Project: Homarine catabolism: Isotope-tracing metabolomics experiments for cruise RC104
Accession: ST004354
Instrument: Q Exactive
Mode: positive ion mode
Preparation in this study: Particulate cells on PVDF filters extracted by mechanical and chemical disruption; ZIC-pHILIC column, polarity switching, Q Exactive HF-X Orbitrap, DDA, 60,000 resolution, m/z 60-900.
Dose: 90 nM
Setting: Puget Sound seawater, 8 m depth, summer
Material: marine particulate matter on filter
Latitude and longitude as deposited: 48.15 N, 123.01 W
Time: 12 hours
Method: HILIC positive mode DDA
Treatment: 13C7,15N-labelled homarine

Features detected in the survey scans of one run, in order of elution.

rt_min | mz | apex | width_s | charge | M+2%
18.96 | 137.0559 | 1.0e4 | 33 | - | -
18.99 | 319.1144 | 1.1e4 | 40 | - | -
18.99 | 187.1263 | 8.4e3 | 61 | - | -
18.99 | 178.0823 | 7.6e3 | 6 | - | -
19.04 | 115.0602 | 1.3e4 | 13 | - | -
19.04 | 142.9962 | 8.3e3 | 10 | - | -
19.04 | 88.0879 | 7.3e3 | 30 | - | -
19.04 | 191.9570 | 6.6e3 | 8 | - | -
19.06 | 181.9942 | 8.0e3 | 53 | - | -
19.06 | 500.9475 | 7.5e3 | 10 | - | -
19.08 | 142.0479 | 1.7e4 | 18 | - | -
19.08 | 103.0869 | 9.9e3 | 25 | - | -
19.08 | 648.8843 | 7.7e3 | 41 | - | -
19.08 | 283.9537 | 7.1e3 | 19 | - | -
19.08 | 140.0817 | 6.5e3 | 13 | - | -
19.10 | 216.0052 | 8.5e3 | 41 | - | -
19.10 | 112.0872 | 7.5e3 | 31 | - | -
19.10 | 361.9189 | 7.0e3 | 32 | - | -
19.10 | 144.0308 | 6.6e3 | 13 | - | -
19.13 | 242.9955 | 1.0e4 | 15 | - | -
19.13 | 158.1539 | 9.6e3 | 32 | - | -
19.13 | 88.0890 | 9.5e3 | 33 | - | -
19.13 | 234.1851 | 9.0e3 | 48 | - | -
19.13 | 384.4024 | 8.7e3 | 8 | - | -
19.13 | 308.9901 | 8.4e3 | 21 | - | -
19.17 | 132.9659 | 1.3e4 | 83 | - | -
19.17 | 353.9808 | 7.4e3 | 15 | - | -
19.22 | 123.3943 | 1.4e4 | 20 | - | -
19.22 | 163.5245 | 7.3e3 | 15 | - | -
19.24 | 198.0092 | 3.3e4 | 21 | - | -
19.27 | 119.0397 | 3.4e4 | 110 | - | -
19.27 | 75.0941 | 8.9e3 | 140 | - | -
19.27 | 228.0188 | 6.8e3 | 15 | - | -
19.27 | 241.0223 | 6.5e3 | 27 | - | -
19.29 | 96.0529 | 1.1e4 | 56 | - | -
19.29 | 178.0824 | 8.9e3 | 54 | - | -
19.29 | 122.9697 | 7.0e3 | 17 | - | -
19.31 | 294.9785 | 7.3e3 | 53 | - | -
19.34 | 88.0885 | 9.2e3 | 14 | - | -
19.34 | 358.2008 | 8.9e3 | 186 | - | -
19.34 | 117.1388 | 8.0e3 | 36 | - | -
19.34 | 73.0774 | 7.2e3 | 32 | - | -
19.36 | 142.0478 | 1.4e4 | 7 | - | -
19.36 | 384.4024 | 7.7e3 | 7 | - | -
19.38 | 199.1691 | 1.0e4 | 52 | - | -
19.38 | 99.9709 | 9.7e3 | 75 | - | -
19.38 | 283.9539 | 8.3e3 | 8 | - | -
19.38 | 141.0220 | 7.8e3 | 24 | - | -
19.38 | 118.1228 | 7.6e3 | 14 | - | -
19.41 | 178.1225 | 9.6e3 | 24 | - | -
19.41 | 137.0559 | 9.5e3 | 88 | - | -
19.41 | 309.9535 | 9.0e3 | 53 | - | -
19.43 | 502.9143 | 1.1e4 | 74 | - | -
19.43 | 97.0400 | 1.0e4 | 41 | - | -
19.43 | 188.9233 | 7.6e3 | 16 | - | -
19.43 | 200.0446 | 6.6e3 | 41 | - | -
19.43 | 111.5410 | 6.6e3 | 13 | - | -
19.45 | 140.0167 | 1.0e4 | 116 | - | -
19.45 | 180.9974 | 9.2e3 | 13 | - | -
19.45 | 256.9755 | 7.8e3 | 13 | - | -
19.45 | 354.9773 | 7.0e3 | 23 | - | -
19.48 | 524.8963 | 1.1e4 | 25 | - | -
19.48 | 256.2632 | 1.1e4 | 49 | - | -
19.48 | 663.8605 | 8.5e3 | 32 | - | -
19.48 | 230.0843 | 7.7e3 | 18 | - | -
19.48 | 253.9611 | 7.6e3 | 11 | - | -
19.50 | 123.0654 | 9.6e3 | 147 | - | -
19.50 | 107.0858 | 8.6e3 | 15 | - | -
19.50 | 89.0602 | 8.1e3 | 18 | - | -
19.50 | 112.0508 | 7.8e3 | 11 | - | -
19.53 | 198.0091 | 3.6e4 | 14 | - | -
19.53 | 128.0707 | 7.2e3 | 13 | - | -
19.53 | 244.9343 | 6.7e3 | 13 | - | -
19.55 | 319.1142 | 1.2e4 | 55 | - | -
19.55 | 344.9550 | 1.0e4 | 52 | - | -
19.55 | 229.1990 | 8.5e3 | 75 | - | -
19.55 | 499.9508 | 6.7e3 | 11 | - | -
19.57 | 308.9901 | 8.6e3 | 39 | - | -
19.57 | 165.0508 | 6.9e3 | 39 | - | -
19.59 | 383.3992 | 2.7e4 | 105 | - | -
19.59 | 156.9825 | 2.6e4 | 55 | - | -
19.59 | 186.1851 | 1.1e4 | 20 | - | -
19.59 | 112.0872 | 1.1e4 | 43 | - | -
19.62 | 127.0979 | 1.6e4 | 35 | - | -
19.62 | 303.9587 | 1.3e4 | 31 | - | -
19.62 | 106.0378 | 9.0e3 | 46 | - | -
19.62 | 176.1222 | 8.9e3 | 35 | - | -
19.62 | 103.5513 | 8.2e3 | 17 | - | -
19.62 | 123.0156 | 7.6e3 | 14 | - | -
19.64 | 418.9515 | 9.4e3 | 48 | - | -
19.64 | 188.9232 | 8.7e3 | 23 | - | -
19.64 | 495.8826 | 7.8e3 | 10 | - | -
19.67 | 180.0728 | 1.3e4 | 53 | - | -
19.67 | 153.0505 | 1.1e4 | 98 | - | -
19.67 | 201.0011 | 1.0e4 | 105 | - | -
19.67 | 123.0551 | 9.8e3 | 45 | - | -
19.67 | 101.0794 | 7.8e3 | 26 | - | -
19.69 | 468.9044 | 8.7e3 | 13 | - | -
19.69 | 197.9718 | 8.6e3 | 46 | - | -
19.69 | 110.0603 | 8.5e3 | 52 | - | -
